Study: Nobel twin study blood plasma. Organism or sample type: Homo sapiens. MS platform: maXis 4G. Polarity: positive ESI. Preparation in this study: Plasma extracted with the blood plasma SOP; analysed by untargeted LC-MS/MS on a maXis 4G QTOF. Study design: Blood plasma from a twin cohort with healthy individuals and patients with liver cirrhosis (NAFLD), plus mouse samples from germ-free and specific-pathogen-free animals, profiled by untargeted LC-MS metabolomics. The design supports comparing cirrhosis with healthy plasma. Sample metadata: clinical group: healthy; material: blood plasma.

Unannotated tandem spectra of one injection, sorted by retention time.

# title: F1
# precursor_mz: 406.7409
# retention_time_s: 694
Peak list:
184.0729 = 100.0
406.7401 = 37.1
124.9981 = 17.6
367.2207 = 13.2
332.1572 = 11.8
203.0200 = 9.7
375.2346 = 9.6
143.0000 = 9.5
189.0045 = 9.5
354.1969 = 8.8

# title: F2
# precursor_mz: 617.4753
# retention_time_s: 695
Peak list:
617.4777 = 100.0
337.2352 = 24.6
615.4562 = 9.5
339.2497 = 6.9
184.0739 = 5.0
338.2415 = 4.3
336.2259 = 2.2
104.1089 = 1.9
597.3906 = 1.8
474.8304 = 1.8

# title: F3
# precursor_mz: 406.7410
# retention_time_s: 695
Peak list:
184.0725 = 100.0
263.2543 = 16.1
165.1661 = 12.3
262.2497 = 12.3
86.0952 = 12.1
186.0758 = 10.8
264.2746 = 10.1
335.1589 = 9.4
125.0005 = 9.0
185.0713 = 8.1

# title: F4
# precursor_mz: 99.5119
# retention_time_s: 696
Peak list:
97.0091 = 100.0
88.0041 = 64.5
98.0063 = 29.0
78.9988 = 26.3
89.0018 = 19.4
83.9944 = 5.3
93.0013 = 4.2

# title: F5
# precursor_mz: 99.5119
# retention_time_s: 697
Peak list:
97.0099 = 100.0
88.0040 = 24.5
89.0039 = 14.8
83.0505 = 13.1
98.0092 = 11.2
97.0621 = 6.1
75.9484 = 5.6
78.9280 = 4.9

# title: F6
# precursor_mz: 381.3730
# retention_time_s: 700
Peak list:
184.0737 = 100.0
379.2434 = 13.9
85.1008 = 13.8
370.2376 = 13.7
363.3644 = 12.9
370.7371 = 12.7
251.1241 = 12.2
260.2343 = 9.7
185.0745 = 9.1
252.1208 = 8.9

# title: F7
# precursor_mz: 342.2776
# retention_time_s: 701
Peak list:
184.0701 = 100.0
262.2507 = 56.8
263.2546 = 19.2
124.9976 = 15.7
82.0661 = 11.5
257.2682 = 10.8
256.2594 = 9.2
340.1693 = 8.3
219.2148 = 8.2
185.0888 = 6.8

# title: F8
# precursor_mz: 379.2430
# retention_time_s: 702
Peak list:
184.0736 = 100.0
379.2427 = 27.7
370.2388 = 20.0
251.1232 = 14.8
370.7411 = 11.4
86.0955 = 6.5
369.2287 = 6.1
125.0001 = 5.4
371.2366 = 5.1
252.1214 = 4.6

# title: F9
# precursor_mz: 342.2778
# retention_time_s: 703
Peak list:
184.0727 = 100.0
262.2526 = 58.3
263.2564 = 11.8
124.9995 = 10.5
340.3523 = 6.6
86.0928 = 5.6
185.0788 = 4.6

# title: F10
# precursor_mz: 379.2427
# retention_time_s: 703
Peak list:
184.0735 = 100.0
379.2441 = 33.7
370.2383 = 27.5
251.1218 = 15.8
370.7425 = 13.8
371.2357 = 9.2
318.1731 = 7.5
260.2362 = 6.6
192.1717 = 6.0
262.2486 = 6.0

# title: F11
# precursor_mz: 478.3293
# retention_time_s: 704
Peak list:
86.0957 = 100.0
235.2048 = 97.4
97.0972 = 84.2
319.2606 = 81.6
142.9793 = 72.3
189.1329 = 72.3
171.1184 = 68.4
257.2223 = 68.4
365.2703 = 65.8
358.1393 = 63.1

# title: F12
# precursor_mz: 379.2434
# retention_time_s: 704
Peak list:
184.0735 = 100.0
379.2451 = 22.0
124.9997 = 10.6
318.1744 = 6.5
370.2427 = 6.3
260.2421 = 5.9
273.9994 = 5.5
140.9844 = 5.4
372.2359 = 5.3
86.0949 = 5.2

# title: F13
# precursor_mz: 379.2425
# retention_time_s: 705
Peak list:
184.0738 = 100.0
370.2404 = 31.9
379.2422 = 31.0
251.1221 = 30.5
371.2354 = 11.8
370.7351 = 10.5
368.7397 = 8.5
369.2417 = 8.3
124.9989 = 7.9
377.7394 = 7.8

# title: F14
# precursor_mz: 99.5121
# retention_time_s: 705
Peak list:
97.0089 = 100.0
88.0043 = 23.9
78.9988 = 19.0
98.0022 = 18.3
89.0004 = 10.4
87.9801 = 6.0
93.0032 = 6.0

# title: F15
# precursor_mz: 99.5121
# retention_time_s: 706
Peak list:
97.0096 = 100.0
98.0066 = 64.4
88.0024 = 58.1
83.0487 = 17.8
76.9338 = 12.6
89.0004 = 12.6

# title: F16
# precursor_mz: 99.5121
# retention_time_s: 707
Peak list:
97.0097 = 100.0
88.0048 = 37.4
98.0058 = 24.6
89.0020 = 20.5

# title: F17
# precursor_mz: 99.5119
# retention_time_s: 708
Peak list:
97.0087 = 100.0
88.0030 = 36.5
98.0081 = 14.5
78.9995 = 6.4
97.1314 = 5.3
91.0070 = 4.7

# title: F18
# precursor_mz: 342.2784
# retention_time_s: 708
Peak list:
184.0709 = 100.0
262.2529 = 61.9
103.1379 = 14.5
83.0876 = 13.5
184.0328 = 12.3
107.0856 = 11.9
264.2701 = 11.6
217.0282 = 11.3
219.0125 = 11.3
263.2610 = 10.6

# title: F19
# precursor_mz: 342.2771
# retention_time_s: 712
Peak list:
184.0740 = 100.0
262.2526 = 71.6
340.3565 = 31.1
239.2264 = 15.7
85.1008 = 10.1
130.9776 = 9.6
83.0838 = 8.6
191.1431 = 8.6
339.1369 = 8.4
96.0867 = 7.8

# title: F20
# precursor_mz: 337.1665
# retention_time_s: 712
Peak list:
321.3145 = 100.0
184.0704 = 64.4
322.3148 = 54.2
185.0116 = 46.6
83.0869 = 41.5
198.9911 = 41.5
323.6931 = 41.5
128.9876 = 40.7
268.2815 = 39.0
174.9905 = 38.1

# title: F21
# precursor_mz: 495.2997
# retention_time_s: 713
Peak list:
495.3014 = 100.0
184.0743 = 14.7
199.1734 = 11.7
394.2103 = 8.8
493.2525 = 8.8
193.0857 = 6.4
295.9791 = 6.4
164.0199 = 6.2
209.1523 = 6.2
243.0545 = 6.2

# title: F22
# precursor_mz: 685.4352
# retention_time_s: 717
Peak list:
685.4365 = 100.0
184.0732 = 17.3
124.9978 = 1.2
552.3376 = 0.8
299.0623 = 0.7

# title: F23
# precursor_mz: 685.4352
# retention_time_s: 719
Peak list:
685.4355 = 100.0
184.0735 = 20.8
124.9981 = 1.7
328.0791 = 1.2

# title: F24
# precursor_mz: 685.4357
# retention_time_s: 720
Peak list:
685.4359 = 100.0
184.0728 = 30.2
124.9983 = 1.5

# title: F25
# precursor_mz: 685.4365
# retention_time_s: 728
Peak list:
184.0732 = 100.0
685.4372 = 45.2
124.9997 = 5.6

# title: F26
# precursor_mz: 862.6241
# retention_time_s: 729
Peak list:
264.2676 = 100.0
184.0733 = 62.1
520.5118 = 37.0
521.5131 = 16.7
844.6160 = 16.4
265.2738 = 15.5
252.2688 = 14.2
282.2788 = 10.2
845.6215 = 7.7
502.4960 = 6.5

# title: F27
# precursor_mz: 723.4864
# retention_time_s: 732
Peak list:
184.0735 = 100.0
685.4359 = 66.5
663.4562 = 52.6
495.2640 = 41.2
664.4555 = 28.9
551.3281 = 25.4
686.4379 = 25.2
383.1388 = 22.3
439.2030 = 21.8
496.2688 = 15.8

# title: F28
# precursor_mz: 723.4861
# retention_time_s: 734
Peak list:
184.0736 = 100.0
685.4352 = 63.4
663.4542 = 47.7
495.2656 = 46.4
686.4398 = 24.5
551.3281 = 23.6
439.2003 = 22.6
664.4571 = 21.6
327.0779 = 16.5
607.3935 = 15.5

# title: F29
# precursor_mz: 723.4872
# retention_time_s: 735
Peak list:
184.0731 = 100.0
685.4346 = 50.4
495.2654 = 40.0
663.4532 = 38.1
551.3290 = 21.1
439.2026 = 19.2
686.4376 = 19.0
383.1403 = 18.3
327.0764 = 16.7
664.4581 = 16.6

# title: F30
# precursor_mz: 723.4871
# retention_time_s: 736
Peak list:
184.0733 = 100.0
685.4372 = 53.4
663.4548 = 38.3
495.2656 = 32.3
664.4581 = 28.6
686.4404 = 19.3
551.3266 = 18.3
439.2033 = 13.0
383.1376 = 11.8
607.3916 = 10.8

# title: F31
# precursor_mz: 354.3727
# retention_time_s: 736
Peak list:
354.3732 = 100.0
284.2970 = 16.6
184.0699 = 5.8
285.2930 = 3.9
165.0501 = 1.9
284.2544 = 1.7
336.2512 = 1.7
178.1673 = 1.6
223.1282 = 1.6
117.9613 = 1.6

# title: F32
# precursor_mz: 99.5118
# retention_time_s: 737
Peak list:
97.0098 = 100.0
88.0037 = 38.3
98.0036 = 24.2
89.0044 = 22.1
78.9974 = 12.8
96.9674 = 12.0

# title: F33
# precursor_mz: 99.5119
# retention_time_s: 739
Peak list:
97.0099 = 100.0
88.0039 = 41.1
78.9994 = 17.7
98.0044 = 8.7
83.9937 = 6.9
88.9991 = 5.5
85.0355 = 4.1

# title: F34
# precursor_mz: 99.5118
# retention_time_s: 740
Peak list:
97.0096 = 100.0
88.0051 = 82.8
98.0097 = 53.7
89.0010 = 33.3
94.9430 = 22.6
88.0777 = 20.7
79.9947 = 14.9
97.1068 = 14.2
78.9979 = 11.9
83.0843 = 11.5

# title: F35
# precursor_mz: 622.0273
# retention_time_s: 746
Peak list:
622.0288 = 100.0
619.4871 = 52.5
620.4948 = 24.1
339.2524 = 20.7
477.9883 = 7.9
340.2501 = 7.5
184.0697 = 5.7
540.0086 = 5.3
243.9392 = 4.8
415.9743 = 4.8

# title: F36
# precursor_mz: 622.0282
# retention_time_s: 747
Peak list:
622.0270 = 100.0
619.4904 = 90.4
620.4973 = 42.2
339.2516 = 38.3
340.2547 = 17.9
540.0100 = 10.6
619.4014 = 9.9
605.5158 = 7.8
204.9701 = 7.2
227.9244 = 6.0

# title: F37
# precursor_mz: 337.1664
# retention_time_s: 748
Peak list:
321.3067 = 100.0
337.1653 = 95.7
85.0265 = 74.3
85.0985 = 65.7
136.1157 = 58.6
180.1753 = 58.6
216.0719 = 57.1
208.9945 = 55.7
98.1038 = 52.9
125.0268 = 51.4

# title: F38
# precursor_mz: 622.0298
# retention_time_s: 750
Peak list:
622.0310 = 100.0
619.4897 = 28.6
339.2580 = 16.1
620.4950 = 12.2
540.0052 = 11.8
477.9881 = 10.9
619.4017 = 9.7
618.4895 = 9.5
620.4221 = 8.3
475.9979 = 6.7

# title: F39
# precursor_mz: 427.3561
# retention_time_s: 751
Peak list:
165.0901 = 100.0
427.3532 = 27.2
166.0950 = 27.0
97.1025 = 25.0
123.0464 = 20.6
191.1091 = 19.5
199.1074 = 18.0
205.1227 = 15.6
184.0719 = 15.1
425.3075 = 13.4

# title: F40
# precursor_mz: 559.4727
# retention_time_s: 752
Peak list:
559.4756 = 100.0
180.1510 = 13.2
95.0816 = 12.3
93.0693 = 12.2
135.1191 = 12.2
97.0988 = 11.6
147.1183 = 10.9
79.0627 = 10.6
515.4761 = 10.6
261.2220 = 10.4

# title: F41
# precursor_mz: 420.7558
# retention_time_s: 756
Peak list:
184.0734 = 100.0
124.9985 = 68.3
420.7603 = 33.9
337.1718 = 29.6
86.0970 = 25.8
338.1646 = 23.6
176.9903 = 20.5
419.2302 = 19.1
225.0422 = 18.9
185.0423 = 16.9

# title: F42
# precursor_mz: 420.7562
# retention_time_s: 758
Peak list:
184.0725 = 100.0
337.1669 = 67.8
86.0966 = 47.7
124.9985 = 46.1
163.0154 = 43.6
170.9958 = 29.8
339.1648 = 29.8
189.0067 = 20.7
419.1944 = 18.6
420.7541 = 17.8

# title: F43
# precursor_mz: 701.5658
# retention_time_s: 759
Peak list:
184.0732 = 100.0
264.2695 = 50.0
682.5635 = 16.0
265.2711 = 15.4
520.5109 = 14.4
124.9987 = 11.8
282.2775 = 9.5
185.0748 = 9.5
683.5646 = 9.0
701.5609 = 8.8

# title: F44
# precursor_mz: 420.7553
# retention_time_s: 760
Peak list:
184.0732 = 100.0
337.1695 = 40.7
86.0954 = 27.8
420.7573 = 27.5
153.0540 = 20.5
189.0021 = 20.5
335.1458 = 19.8
225.0469 = 18.1
149.0242 = 17.6
163.1498 = 17.4

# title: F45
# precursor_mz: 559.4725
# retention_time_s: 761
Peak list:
559.4714 = 100.0
557.4517 = 8.3
89.0624 = 8.1
83.0848 = 6.8
545.4918 = 6.7
184.0701 = 6.5
523.4487 = 6.5
135.1166 = 6.0
137.1323 = 5.6
148.1214 = 5.6

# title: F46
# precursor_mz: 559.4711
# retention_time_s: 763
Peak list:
559.4749 = 100.0
557.4562 = 14.7
557.2394 = 11.5
557.2866 = 11.3
81.0692 = 10.4
131.0844 = 9.8
523.4617 = 9.5
278.1796 = 9.4
137.1329 = 9.1
282.2757 = 8.8

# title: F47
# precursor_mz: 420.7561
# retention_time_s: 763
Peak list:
184.0742 = 100.0
337.1638 = 97.0
163.0134 = 55.5
339.1626 = 45.5
124.9994 = 37.0
170.9913 = 34.8
182.9915 = 33.3
153.0562 = 33.0
86.0937 = 27.3
203.0207 = 27.3

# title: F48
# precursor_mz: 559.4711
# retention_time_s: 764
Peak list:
559.4755 = 100.0
135.1191 = 14.6
557.4523 = 14.4
83.0835 = 11.6
81.0700 = 11.2
280.2590 = 8.8
112.1220 = 7.8
403.3542 = 7.8
541.4837 = 7.3
524.4565 = 7.2

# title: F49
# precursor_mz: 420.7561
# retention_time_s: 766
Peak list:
184.0705 = 100.0
337.1659 = 93.3
86.0982 = 56.2
420.7538 = 50.4
163.0151 = 47.8
125.0019 = 42.4
363.1690 = 37.9
339.1666 = 36.2
235.0973 = 32.2
167.0398 = 30.8

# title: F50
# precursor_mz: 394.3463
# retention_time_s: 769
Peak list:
394.3474 = 100.0
184.0721 = 36.3
134.0977 = 10.0
322.2455 = 6.5
124.9967 = 6.3
357.7558 = 6.0
264.2670 = 5.9
335.1990 = 5.0
86.0967 = 4.8
383.2443 = 4.3

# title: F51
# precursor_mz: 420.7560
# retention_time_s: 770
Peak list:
337.1701 = 100.0
184.0717 = 94.5
338.1716 = 73.6
419.1986 = 45.5
365.1822 = 41.4
163.0143 = 40.9
335.1516 = 35.9
189.0050 = 32.7
241.0705 = 32.3
185.0752 = 31.4

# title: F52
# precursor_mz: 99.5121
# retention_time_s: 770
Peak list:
97.0098 = 100.0
88.0041 = 64.3
89.0018 = 25.4
98.0064 = 18.8
79.9960 = 9.0
78.9967 = 8.4
83.9970 = 7.0
92.9271 = 4.4

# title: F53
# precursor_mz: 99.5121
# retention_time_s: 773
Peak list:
97.0084 = 100.0
88.0051 = 39.2
83.9964 = 20.1
78.9991 = 16.0
89.0015 = 14.2
98.0058 = 10.1
79.9975 = 7.0

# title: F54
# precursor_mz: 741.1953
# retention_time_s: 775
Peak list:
184.0736 = 100.0
299.0619 = 59.1
503.1066 = 20.1
149.0448 = 17.5
281.0501 = 16.2
429.0863 = 15.7
167.0544 = 12.5
239.0952 = 12.1
359.0324 = 11.7
300.0620 = 10.8

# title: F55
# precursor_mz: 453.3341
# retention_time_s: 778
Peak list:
453.3371 = 100.0
187.0360 = 90.2
451.1879 = 7.4
184.0730 = 7.3
451.2909 = 6.0
250.1552 = 5.4
137.0598 = 5.3
143.0858 = 5.2
176.9972 = 4.9
188.0391 = 4.9

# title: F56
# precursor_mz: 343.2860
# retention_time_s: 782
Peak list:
184.0738 = 100.0
264.2702 = 51.8
265.2762 = 11.5
341.1544 = 8.5
256.2621 = 8.0
343.2822 = 6.4
315.2616 = 6.0
227.0957 = 4.9
76.0852 = 4.7
181.2214 = 4.6

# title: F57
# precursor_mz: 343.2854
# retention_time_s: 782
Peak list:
184.0735 = 100.0
264.2699 = 61.3
125.0005 = 26.6
265.2747 = 22.8
185.0746 = 11.7
341.1547 = 11.1
95.0171 = 7.2
142.0906 = 6.8
87.1005 = 6.7
163.0445 = 6.1

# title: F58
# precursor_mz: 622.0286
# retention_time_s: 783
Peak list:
622.0311 = 100.0
619.4035 = 17.1
540.0178 = 12.3
539.9949 = 11.5
212.9157 = 10.5
267.9392 = 8.9
619.4902 = 8.6
331.9504 = 8.3
245.9374 = 7.9
254.9205 = 6.8

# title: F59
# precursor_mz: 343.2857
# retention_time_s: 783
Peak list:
184.0732 = 100.0
264.2693 = 75.1
185.0825 = 14.8
265.2716 = 9.6
256.2670 = 8.5
241.1200 = 6.7
95.0882 = 6.4
240.0928 = 6.4
251.9145 = 6.2
87.0982 = 6.1

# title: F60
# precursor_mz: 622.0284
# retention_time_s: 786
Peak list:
622.0257 = 100.0
619.4852 = 10.7
540.0098 = 10.6
228.9132 = 10.0
393.9723 = 8.2
245.9386 = 7.9
620.4921 = 6.4
287.9499 = 5.4
391.9721 = 5.1
619.3998 = 5.0

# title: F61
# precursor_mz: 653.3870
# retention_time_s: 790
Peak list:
653.3849 = 100.0
650.4453 = 7.7
184.0731 = 6.5
133.0954 = 4.8
607.3813 = 4.7
650.5822 = 4.5
274.1609 = 4.4
265.2566 = 4.3
651.4655 = 4.3
357.1780 = 4.2

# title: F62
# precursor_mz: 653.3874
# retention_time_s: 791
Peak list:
653.3864 = 100.0
581.2933 = 5.6
331.1260 = 4.0
632.6213 = 3.3
651.3893 = 3.0
139.0418 = 2.9
286.1445 = 2.7
519.3405 = 2.7
193.0121 = 2.6
303.2912 = 2.6

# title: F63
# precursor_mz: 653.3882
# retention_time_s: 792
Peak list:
653.3895 = 100.0
651.3135 = 5.9
617.3981 = 4.4
237.1077 = 4.2
261.2269 = 4.2
184.0765 = 4.0
389.3010 = 3.6
136.0803 = 3.4
331.1408 = 3.4
133.1630 = 3.1

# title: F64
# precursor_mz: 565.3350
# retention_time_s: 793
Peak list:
565.3341 = 100.0
310.3126 = 17.7
282.2817 = 14.0
562.4932 = 10.0
563.4890 = 8.9
105.0706 = 5.6
161.1293 = 5.2
311.3135 = 5.2
209.0802 = 4.5
281.2957 = 4.2

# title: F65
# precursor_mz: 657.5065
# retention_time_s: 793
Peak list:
657.5074 = 100.0
654.3897 = 77.2
184.0730 = 22.1
655.3893 = 18.4
653.4072 = 9.5
151.1541 = 6.7
209.0780 = 6.5
654.2969 = 6.3
281.1430 = 5.5
278.2804 = 5.3

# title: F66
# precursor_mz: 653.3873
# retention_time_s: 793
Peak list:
653.3879 = 100.0
227.0896 = 5.6
609.3849 = 5.5
651.4563 = 5.1
581.2880 = 3.9
184.0724 = 3.9
306.2941 = 3.7
651.3417 = 3.7
118.0857 = 3.6
608.3806 = 3.6

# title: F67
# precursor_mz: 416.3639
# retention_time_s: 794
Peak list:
416.3631 = 100.0
151.0746 = 60.4
191.1055 = 24.9
150.0677 = 23.2
152.0808 = 11.3
122.0719 = 6.1
123.0826 = 4.8
189.0104 = 4.7
184.0635 = 4.5
155.0659 = 3.8

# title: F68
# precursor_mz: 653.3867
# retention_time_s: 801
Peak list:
653.3859 = 100.0
317.2071 = 10.1
184.0710 = 8.8
651.4922 = 5.5
619.4031 = 5.4
650.4755 = 5.4
359.2201 = 5.1
87.0564 = 5.0
185.0694 = 4.9
197.0753 = 4.8

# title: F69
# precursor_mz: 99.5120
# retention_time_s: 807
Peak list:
97.0094 = 100.0
88.0042 = 55.3
98.0033 = 24.6
78.9988 = 16.8
83.9962 = 12.9

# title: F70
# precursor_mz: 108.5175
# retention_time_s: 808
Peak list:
97.0083 = 100.0
98.0114 = 29.3
88.0060 = 24.9

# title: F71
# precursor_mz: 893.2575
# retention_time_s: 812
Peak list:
299.0599 = 100.0
355.0704 = 96.1
223.0660 = 40.7
371.1000 = 40.2
356.0728 = 34.9
149.0434 = 34.6
267.0000 = 31.3
445.1174 = 31.1
167.0544 = 28.0
184.0729 = 27.9

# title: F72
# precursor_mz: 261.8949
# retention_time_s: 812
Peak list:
260.2066 = 100.0
261.8956 = 76.1
152.9941 = 71.8
122.9706 = 67.6
234.8583 = 62.0
216.9898 = 53.5
113.0598 = 52.1
213.8731 = 52.1
83.0707 = 49.3
195.8719 = 49.3

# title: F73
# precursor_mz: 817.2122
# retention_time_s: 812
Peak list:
184.0731 = 100.0
355.0692 = 25.5
299.0615 = 13.6
185.0759 = 12.0
356.0715 = 10.6
813.6155 = 8.4
813.6965 = 8.2
239.0946 = 7.5
124.9993 = 7.0
357.0670 = 6.2

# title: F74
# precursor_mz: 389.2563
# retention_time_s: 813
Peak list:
181.0967 = 100.0
387.2717 = 91.7
167.0759 = 85.5
295.1568 = 81.3
353.1921 = 79.2
252.9970 = 77.1
387.1905 = 77.1
277.1046 = 75.0
99.0341 = 72.9
208.1248 = 72.9

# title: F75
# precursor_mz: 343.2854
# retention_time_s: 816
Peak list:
184.0752 = 100.0
264.2684 = 46.3
265.2686 = 20.2
185.0746 = 11.1
87.0964 = 9.3
236.2390 = 8.6
341.2778 = 8.3
124.9982 = 7.2
107.0878 = 6.8
95.0523 = 6.0

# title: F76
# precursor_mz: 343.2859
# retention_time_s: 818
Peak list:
184.0726 = 100.0
264.2678 = 50.1
265.2717 = 15.5
124.9996 = 11.8
123.0433 = 8.1
83.0879 = 7.8
301.0688 = 7.3
341.1830 = 6.3
175.8700 = 5.7
265.0996 = 5.4

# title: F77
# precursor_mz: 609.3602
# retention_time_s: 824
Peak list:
609.3573 = 100.0
310.3088 = 21.6
282.2801 = 14.4
565.5676 = 12.1
309.3254 = 7.0
281.2934 = 4.3
283.2864 = 4.3
299.3037 = 3.6
311.3123 = 3.6
327.3354 = 3.4

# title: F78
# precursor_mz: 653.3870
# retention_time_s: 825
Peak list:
653.3875 = 100.0
375.1632 = 3.5
651.4077 = 3.2
310.3105 = 3.0
367.2162 = 3.0
359.1531 = 2.7
607.3937 = 2.6
183.0590 = 2.5
651.3581 = 2.5
124.1200 = 2.4

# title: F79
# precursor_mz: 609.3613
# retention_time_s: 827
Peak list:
609.3615 = 100.0
282.2820 = 11.3
310.3082 = 6.1
537.2564 = 4.1
123.0433 = 4.1
269.1403 = 4.0
565.5662 = 4.0
324.2907 = 3.5
566.5816 = 3.0
607.5903 = 3.0

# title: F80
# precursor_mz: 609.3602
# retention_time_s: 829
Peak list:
609.3617 = 100.0
565.5591 = 5.8
607.3214 = 3.7
310.3189 = 3.5
309.3256 = 3.0
119.0897 = 2.1
282.2818 = 2.1
345.1681 = 2.1
390.1624 = 2.1
268.3036 = 2.1

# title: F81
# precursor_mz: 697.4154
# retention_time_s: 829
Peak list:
184.0730 = 100.0
697.4141 = 24.6
124.9996 = 10.2

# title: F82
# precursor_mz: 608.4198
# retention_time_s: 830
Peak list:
608.4219 = 100.0
310.3126 = 10.3
565.5647 = 6.4
207.1008 = 4.0
282.2821 = 4.0
564.9648 = 3.8
565.5970 = 3.6
200.0629 = 3.6
605.4174 = 3.4
414.2608 = 3.3

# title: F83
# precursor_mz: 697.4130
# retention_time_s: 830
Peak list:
184.0730 = 100.0
697.4147 = 37.0
124.9995 = 9.7

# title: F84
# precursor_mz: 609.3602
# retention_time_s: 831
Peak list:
609.3604 = 100.0
257.1342 = 3.4
607.3558 = 3.2
170.0558 = 3.1
565.5671 = 3.1
310.3170 = 3.0
589.0280 = 2.9
607.2962 = 2.8
327.3428 = 2.7
133.0867 = 2.7

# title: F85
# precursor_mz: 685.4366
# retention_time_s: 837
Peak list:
685.4356 = 100.0
184.0713 = 6.2
369.3445 = 5.4
683.5250 = 5.3
223.0900 = 4.4
123.0401 = 3.6
683.6130 = 3.5
381.1987 = 3.2
599.4766 = 3.0
186.0792 = 2.9

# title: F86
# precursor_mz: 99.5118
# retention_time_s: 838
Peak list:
97.0093 = 100.0
88.0039 = 51.2
78.9988 = 28.2
98.0080 = 21.1
79.9959 = 18.5
89.0001 = 14.5
97.9896 = 11.6

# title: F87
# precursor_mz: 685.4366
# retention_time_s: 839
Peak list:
685.4379 = 100.0
369.3489 = 7.2
184.0730 = 6.8
683.6041 = 3.1
370.3541 = 2.5
149.1335 = 2.4
682.4338 = 2.3
197.0787 = 2.3
185.0715 = 2.2
683.3861 = 2.0

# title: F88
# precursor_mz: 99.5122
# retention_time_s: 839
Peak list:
97.0088 = 100.0
88.0033 = 61.2
98.0070 = 18.2
83.9977 = 12.2
76.9336 = 5.7

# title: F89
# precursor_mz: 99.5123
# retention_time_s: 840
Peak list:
88.0037 = 100.0
97.0095 = 89.8
98.0082 = 56.5
78.9993 = 29.8
80.9376 = 29.4
88.9931 = 15.7
86.9405 = 4.3

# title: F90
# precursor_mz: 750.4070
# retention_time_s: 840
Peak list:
709.3811 = 100.0
184.0733 = 84.2
711.3804 = 50.3
710.3831 = 38.2
712.3823 = 18.3
693.3516 = 15.5
87.0537 = 12.8
385.2708 = 9.1
747.5744 = 6.6
331.1451 = 6.3

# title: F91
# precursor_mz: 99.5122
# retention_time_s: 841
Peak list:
88.0042 = 100.0
97.0089 = 78.0
98.0074 = 28.0
89.0012 = 10.2
87.9838 = 9.2
79.9964 = 8.9
93.0007 = 8.2

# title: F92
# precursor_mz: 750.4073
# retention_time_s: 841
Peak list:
709.3812 = 100.0
184.0730 = 65.4
711.3818 = 50.6
710.3827 = 35.4
712.3895 = 16.3
693.3464 = 12.5
331.1418 = 9.2
748.5304 = 6.7
487.1794 = 6.3
86.0976 = 6.1

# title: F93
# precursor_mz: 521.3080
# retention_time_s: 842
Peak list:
521.3074 = 100.0
184.0721 = 8.5
519.3370 = 6.1
380.7551 = 3.4
299.0515 = 3.2
409.1702 = 2.9
199.0615 = 2.8
212.0984 = 2.8
344.2169 = 2.8
153.0503 = 2.6

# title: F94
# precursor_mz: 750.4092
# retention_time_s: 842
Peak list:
709.3789 = 100.0
184.0722 = 71.9
711.3780 = 51.4
710.3840 = 43.3
693.3508 = 19.0
712.3896 = 16.0
385.2763 = 9.0
146.9812 = 8.4
747.5809 = 8.3
124.9992 = 7.9

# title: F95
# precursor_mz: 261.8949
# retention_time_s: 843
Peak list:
210.8853 = 100.0
251.9148 = 54.5
145.0505 = 53.5
113.0763 = 49.5
109.0991 = 48.5
192.8738 = 47.5
162.9839 = 41.4
260.2005 = 40.4
190.9074 = 39.4
193.0031 = 37.4

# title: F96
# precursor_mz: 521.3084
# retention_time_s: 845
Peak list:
521.3076 = 100.0
184.0728 = 6.9
223.0646 = 3.7
282.2770 = 2.6
519.2838 = 2.5
190.9043 = 2.4
185.0802 = 2.3
186.0065 = 2.1
251.1219 = 2.1
415.0496 = 1.8

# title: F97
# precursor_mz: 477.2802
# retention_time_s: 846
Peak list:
477.2815 = 100.0
211.0972 = 6.4
475.3446 = 4.6
165.0551 = 4.5
361.2875 = 4.5
223.1291 = 4.2
359.1551 = 4.2
251.1321 = 4.1
261.1465 = 4.1
474.2847 = 3.9

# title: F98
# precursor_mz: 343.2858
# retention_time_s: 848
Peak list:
184.0723 = 100.0
264.2682 = 92.5
341.1555 = 18.3
265.2666 = 16.8
124.9991 = 15.8
266.2712 = 13.2
341.2623 = 12.6
198.1175 = 12.2
185.0785 = 11.9
211.0904 = 11.9

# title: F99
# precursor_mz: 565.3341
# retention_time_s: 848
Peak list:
565.3322 = 100.0
282.2795 = 19.5
310.3078 = 7.1
299.3032 = 5.3
309.3282 = 3.1
281.3229 = 2.8
139.0355 = 2.7
169.9976 = 2.3
281.2920 = 2.3
295.1425 = 2.3

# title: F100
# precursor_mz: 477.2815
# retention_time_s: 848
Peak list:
477.2848 = 100.0
389.2647 = 7.4
475.2896 = 5.8
138.9063 = 4.8
363.2232 = 4.6
384.6919 = 4.5
323.1251 = 4.3
86.0949 = 4.2
170.9953 = 4.1
222.1230 = 4.1

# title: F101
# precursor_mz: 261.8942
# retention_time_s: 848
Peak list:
261.8919 = 100.0
243.8698 = 69.9
260.1976 = 49.6
204.0146 = 45.6
116.9681 = 44.7
217.8855 = 40.8
194.0137 = 37.9
233.8964 = 37.9
180.9511 = 35.9
245.8483 = 35.9

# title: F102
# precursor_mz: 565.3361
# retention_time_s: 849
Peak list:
565.3356 = 100.0
282.2792 = 14.4
310.3117 = 11.8
283.2841 = 4.6
309.3274 = 4.2
563.2759 = 2.9
181.0806 = 2.5
137.0968 = 2.4
284.2989 = 1.9
171.1243 = 1.8

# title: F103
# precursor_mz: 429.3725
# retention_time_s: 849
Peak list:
429.3714 = 100.0
165.0923 = 65.1
184.0769 = 25.4
166.0949 = 21.2
427.3117 = 18.5
220.1425 = 13.1
177.0909 = 12.9
183.0717 = 12.1
199.0626 = 11.5
205.1214 = 11.1

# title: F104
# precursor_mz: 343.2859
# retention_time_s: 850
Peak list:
184.0717 = 100.0
264.2665 = 38.6
124.9963 = 18.3
191.8854 = 12.4
280.8962 = 12.2
341.1675 = 10.8
265.2816 = 8.9
80.0269 = 8.7
133.0708 = 8.7
317.0602 = 8.7

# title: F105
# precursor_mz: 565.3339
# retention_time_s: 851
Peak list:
565.3359 = 100.0
310.3125 = 17.7
282.2797 = 8.3
299.3011 = 4.5
309.3277 = 3.9
311.3124 = 3.1
563.2659 = 3.1
327.3368 = 2.6
283.2833 = 2.5
123.0406 = 2.2

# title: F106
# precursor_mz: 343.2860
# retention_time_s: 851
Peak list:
184.0742 = 100.0
264.2655 = 26.7
209.0768 = 16.9
174.8566 = 15.7
280.9017 = 14.5
224.1531 = 13.4
214.0063 = 11.9
185.0781 = 11.6
136.0881 = 11.0
244.8890 = 11.0

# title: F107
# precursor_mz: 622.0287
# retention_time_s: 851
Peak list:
622.0287 = 100.0
619.3962 = 26.0
620.4008 = 14.4
540.0071 = 10.0
288.9271 = 9.2
227.9296 = 9.0
381.1869 = 9.0
179.0683 = 8.7
267.9401 = 8.6
604.5875 = 8.1

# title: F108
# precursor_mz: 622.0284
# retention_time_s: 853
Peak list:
622.0336 = 100.0
602.5881 = 23.8
246.9236 = 11.0
540.0018 = 10.0
620.4175 = 9.7
619.4070 = 9.6
236.2394 = 9.2
243.9500 = 8.4
311.1440 = 8.1
229.9207 = 7.7

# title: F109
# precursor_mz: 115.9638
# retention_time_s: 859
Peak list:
115.9639 = 100.0
116.0706 = 41.3
116.1092 = 29.9
116.0484 = 10.8
115.0907 = 8.3
116.0352 = 8.0
115.1066 = 6.9

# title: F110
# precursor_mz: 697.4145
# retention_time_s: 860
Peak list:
184.0731 = 100.0
697.4144 = 64.6
124.9996 = 13.6
86.0950 = 5.5

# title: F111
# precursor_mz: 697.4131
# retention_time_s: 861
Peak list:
184.0732 = 100.0
697.4112 = 47.1
124.9998 = 10.1

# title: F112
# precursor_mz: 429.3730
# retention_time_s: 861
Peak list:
429.3760 = 100.0
165.0914 = 46.0
205.1251 = 43.9
427.2828 = 27.7
163.1097 = 25.9
177.0872 = 25.2
184.0770 = 24.8
179.0675 = 23.0
408.2626 = 19.1
127.1446 = 18.3

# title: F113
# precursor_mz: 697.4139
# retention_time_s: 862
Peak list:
184.0732 = 100.0
697.4131 = 58.7
124.9994 = 9.0

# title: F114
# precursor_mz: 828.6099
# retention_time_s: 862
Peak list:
184.0731 = 100.0
808.5876 = 12.0
810.6071 = 9.0
124.9985 = 8.4
305.9798 = 7.8
146.9825 = 5.8
809.5850 = 5.1
811.6115 = 4.8
826.5034 = 4.6
86.0956 = 4.2

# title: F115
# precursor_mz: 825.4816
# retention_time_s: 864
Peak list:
184.0733 = 100.0
808.5841 = 9.0
810.5952 = 8.0
146.9809 = 7.6
124.9984 = 7.0
825.4849 = 6.3
809.5919 = 5.8
811.6015 = 5.5
305.9761 = 5.4
645.4799 = 5.2

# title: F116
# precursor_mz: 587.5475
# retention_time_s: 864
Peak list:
587.5509 = 100.0
585.5491 = 8.8
585.4565 = 7.2
585.3854 = 6.9
123.0393 = 6.5
101.0729 = 6.2
161.0971 = 6.2
519.0397 = 6.1
99.0461 = 5.9
137.0972 = 5.6

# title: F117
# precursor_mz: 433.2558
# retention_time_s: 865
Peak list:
433.2592 = 100.0
209.0743 = 13.2
147.1165 = 11.8
206.1274 = 11.7
86.0960 = 9.3
431.1638 = 9.1
373.3214 = 8.7
113.0587 = 8.0
145.0208 = 8.0
354.2016 = 8.0

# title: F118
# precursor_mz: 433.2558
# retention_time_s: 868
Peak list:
433.2581 = 100.0
184.0686 = 14.8
142.9815 = 8.3
383.1902 = 7.0
431.2394 = 6.8
191.0705 = 6.5
208.9183 = 6.5
109.1019 = 6.4
242.9000 = 6.2
285.1364 = 6.1
